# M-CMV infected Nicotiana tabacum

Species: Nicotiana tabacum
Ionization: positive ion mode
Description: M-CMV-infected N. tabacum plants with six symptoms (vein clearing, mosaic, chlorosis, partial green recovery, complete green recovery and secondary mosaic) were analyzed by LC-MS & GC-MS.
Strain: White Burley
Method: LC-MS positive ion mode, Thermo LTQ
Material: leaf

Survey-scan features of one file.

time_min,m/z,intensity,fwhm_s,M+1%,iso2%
1.40,260.2,3.0e4,2,-,-
1.40,442.1,2.1e4,2,22,-
1.40,156.2,1.5e4,2,-,-
1.41,261.2,3.8e4,2,-,-
1.41,241.2,3.1e4,12,-,-
1.41,330.2,2.5e4,3,-,-
1.41,354.1,1.3e4,1,-,-
1.42,119.0,4.3e4,2,-,-
1.42,141.1,1.9e4,2,-,-
1.42,209.4,1.6e4,6,-,-
1.42,353.5,1.5e4,2,-,-
1.42,268.1,1.4e4,4,-,-
1.43,440.8,2.8e4,8,-,-
1.43,192.1,2.1e4,3,-,-
1.44,145.1,2.9e4,18,-,-
1.44,84.0,2.1e4,20,-,-
1.44,303.5,1.7e4,7,-,-
1.44,221.1,1.6e4,3,-,-
1.44,242.2,1.5e4,3,-,-
1.44,96.0,6.0e4,7,-,-
1.44,252.9,3.7e4,3,-,-
1.44,218.1,1.8e4,3,-,-
1.44,296.1,1.5e4,2,-,-
1.44,226.2,1.5e4,3,-,-
1.45,236.1,6.6e4,2,-,-
1.45,344.2,1.6e4,2,-,-
1.46,319.0,7.5e4,2,18,-
1.46,228.1,6.8e4,2,-,-
1.46,367.1,2.4e4,2,38,-
1.46,253.1,2.0e4,3,-,-
1.46,229.2,2.0e4,9,-,-
1.46,615.5,1.6e4,2,39,-
1.46,291.3,1.4e4,3,-,-
1.46,258.2,1.3e4,6,-,-
1.46,263.1,3.9e4,2,-,-
1.46,410.1,3.1e4,3,44,-
1.46,322.2,1.7e4,2,-,-
1.46,262.3,1.6e4,2,-,-
1.46,264.1,1.4e4,2,-,-
1.47,410.0,2.9e4,3,-,-
1.48,166.1,3.5e4,2,-,-
1.48,288.1,1.6e4,4,-,-
1.49,239.2,1.6e4,2,-,-
1.49,212.1,1.4e4,3,-,-
1.49,259.2,1.4e4,2,-,-
1.49,440.4,1.3e4,3,-,-
1.50,284.2,2.9e4,1,-,-
1.50,314.2,1.8e4,2,-,-
1.50,158.3,1.5e4,6,-,-
1.51,267.1,2.4e4,3,-,-
1.51,445.2,2.4e4,2,-,-
1.51,333.4,2.2e4,2,-,-
1.51,431.2,1.9e4,2,-,-
1.51,356.2,1.5e4,2,33,23
1.51,413.0,7.4e4,3,31,-
1.51,157.1,6.3e4,2,-,-
1.51,89.1,5.1e4,2,-,-
1.51,590.2,4.4e4,2,35,19
1.51,207.3,3.1e4,2,-,-
1.52,367.2,2.2e4,2,-,-
1.52,369.2,2.0e4,2,-,-
1.52,219.1,1.9e4,3,-,-
1.52,525.1,1.6e4,3,45,17
1.52,297.2,1.3e4,3,-,-
1.53,479.1,1.4e4,2,-,-
1.53,337.3,5.3e4,2,19,-
1.53,265.3,1.7e4,3,-,-
1.53,263.2,1.7e4,2,-,-
1.53,360.2,1.6e4,3,22,-
1.53,370.2,1.5e4,2,-,-
1.54,300.2,2.5e4,4,-,-
1.55,229.2,4.6e4,2,-,-
1.56,236.1,3.8e4,2,-,-
1.56,166.0,3.3e4,3,-,-
1.56,224.1,2.4e4,4,-,-
1.56,168.0,6.3e4,2,-,-
1.56,375.3,4.4e4,2,13,-
1.56,680.1,3.0e4,2,23,10
1.56,314.2,2.2e4,2,-,-
1.56,404.1,1.7e4,2,30,-
1.57,195.2,4.0e4,14,-,-
1.57,295.3,1.4e4,7,-,-
1.58,319.3,2.0e4,2,-,-
1.58,302.2,2.0e4,2,-,-
1.60,294.1,3.5e4,2,-,-
1.60,152.1,2.5e4,7,-,-
1.60,189.1,1.8e4,2,-,-
1.61,210.0,3.0e4,17,-,-
1.61,146.1,2.7e4,2,-,-
1.61,372.2,1.5e4,2,-,-
1.61,324.3,1.5e4,5,-,-
1.61,322.3,1.7e4,2,-,-
1.61,333.2,1.5e4,3,-,-
1.62,240.2,4.4e4,2,-,-
1.62,204.1,4.0e4,21,-,-
1.62,328.1,3.6e4,2,-,-
1.62,242.1,1.7e4,3,-,-
1.62,234.1,1.6e4,9,-,-
1.62,232.1,1.3e4,4,-,-
1.64,249.1,1.7e4,3,-,-
